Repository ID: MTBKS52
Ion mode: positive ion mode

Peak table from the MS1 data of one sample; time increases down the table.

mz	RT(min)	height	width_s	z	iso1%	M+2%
114.976	0.08	9.1e0	3	-	-	-
145.935	0.12	2.4e1	4	-	-	-
143.960	0.14	2.5e1	5	-	-	-
158.004	0.19	1.7e1	5	-	-	-
139.966	0.19	1.2e1	6	-	-	-
100.933	0.19	9.1e0	5	-	-	-
130.968	0.22	3.8e1	4	-	-	-
158.008	0.22	1.7e1	7	-	-	-
159.966	0.22	1.1e1	7	-	-	-
112.958	0.23	1.4e1	10	-	-	-
114.970	0.24	1.0e1	5	-	-	-
107.953	0.25	9.0e0	4	-	-	-
186.960	0.30	2.3e1	5	1	17	-
263.869	0.30	1.0e1	6	-	-	-
139.024	0.30	9.1e0	10	-	-	-
117.937	0.36	2.3e1	11	-	-	-
118.946	0.36	1.3e1	12	-	-	-
107.956	0.36	9.1e0	4	-	-	-
139.970	0.37	1.0e1	8	-	-	-
158.007	0.38	1.8e1	7	-	-	-
186.962	0.41	2.4e1	12	-	-	-
117.940	0.41	2.2e1	8	-	-	-
258.892	0.44	1.1e1	6	-	-	-
114.969	0.47	1.3e1	7	-	-	-
111.026	0.48	9.1e0	4	-	-	-
130.970	0.49	3.7e1	14	-	-	-
135.949	0.49	1.4e1	10	-	-	-
158.005	0.51	1.4e1	4	-	-	-
145.934	0.55	2.6e1	10	-	-	-
146.944	0.56	9.1e0	5	-	-	-
128.953	0.60	3.4e1	15	-	-	-
118.945	0.60	1.6e1	8	-	-	-
102.013	0.62	9.1e0	5	-	-	-
114.967	0.63	9.7e0	4	-	-	-
128.956	0.66	3.6e1	5	-	-	-
117.937	0.66	2.5e1	14	-	-	-
146.167	0.68	3.1e1	4	-	-	-
105.969	0.68	1.0e1	4	-	-	-
116.988	0.69	2.9e1	4	-	-	-
524.903	0.70	4.6e1	4	-	-	-
296.946	0.70	4.0e1	3	-	-	-
527.884	0.70	3.7e1	3	-	-	-
525.906	0.70	3.7e1	3	-	-	-
556.863	0.70	3.4e1	3	-	-	-
529.869	0.70	2.8e1	4	-	-	-
484.850	0.70	2.0e1	3	-	-	-
681.821	0.70	1.0e1	4	-	-	-
269.954	0.71	5.2e1	2	-	-	-
412.923	0.71	5.0e1	3	-	-	-
700.799	0.71	4.6e1	3	-	-	-
526.909	0.71	4.3e1	3	-	-	-
443.871	0.71	3.0e1	2	-	-	-
105.006	0.71	2.8e1	4	-	-	-
133.002	0.71	2.7e1	5	-	-	-
115.995	0.71	2.7e1	3	-	-	-
298.944	0.71	2.5e1	3	-	-	-
452.904	0.71	2.2e1	3	-	-	-
446.837	0.71	2.1e1	4	-	-	-
482.856	0.71	2.1e1	3	-	-	-
870.809	0.71	1.9e1	3	-	-	-
110.266	0.71	1.7e1	2	-	-	-
157.033	0.71	8.2e0	5	-	-	-
702.791	0.72	4.5e1	3	1	57	-
152.039	0.72	3.3e1	4	-	-	-
100.028	0.73	4.6e1	5	-	-	-
232.928	0.74	2.0e1	3	-	-	-
846.633	0.77	5.1e1	3	-	-	-
1098.502	0.77	4.8e1	3	-	-	-
866.612	0.77	3.7e1	5	-	-	-
1450.323	0.77	3.6e1	4	-	-	-
1366.374	0.78	4.9e1	3	-	-	-
530.758	0.78	4.6e1	3	-	-	-
1328.365	0.78	3.5e1	3	-	-	-
913.566	0.78	3.4e1	3	-	-	-
999.521	0.79	4.9e1	3	-	-	-
1209.426	0.79	4.8e1	2	-	-	-
1173.443	0.79	4.2e1	2	-	-	-
1418.330	0.79	3.6e1	3	-	-	-
1461.306	0.79	3.4e1	2	-	-	-
1377.345	0.79	3.3e1	2	-	-	-
1251.410	0.79	3.9e1	2	-	-	-
636.647	0.79	3.7e1	3	-	-	-
1242.412	0.79	3.7e1	2	-	-	-
120.065	0.85	3.8e1	4	-	-	-
149.068	0.85	4.8e1	3	-	-	-
510.796	0.85	1.8e1	3	-	-	-
114.971	0.85	1.4e1	5	-	-	-
127.039	0.87	2.6e1	3	-	-	-
118.088	0.88	3.8e1	3	-	-	-
202.957	0.88	2.5e1	4	-	-	-
197.013	0.89	4.6e1	2	-	-	-
159.056	0.89	4.4e1	2	-	-	-
340.796	0.89	1.2e1	5	-	-	-
249.040	0.90	3.5e1	4	-	-	-
129.056	0.92	5.1e1	2	-	-	-
189.041	0.93	2.3e1	5	-	-	-
366.115	0.94	5.3e1	5	-	-	-
1027.378	0.94	5.2e1	2	-	-	-
1054.817	0.94	4.2e1	2	-	-	-
161.096	0.94	3.5e1	4	-	-	-
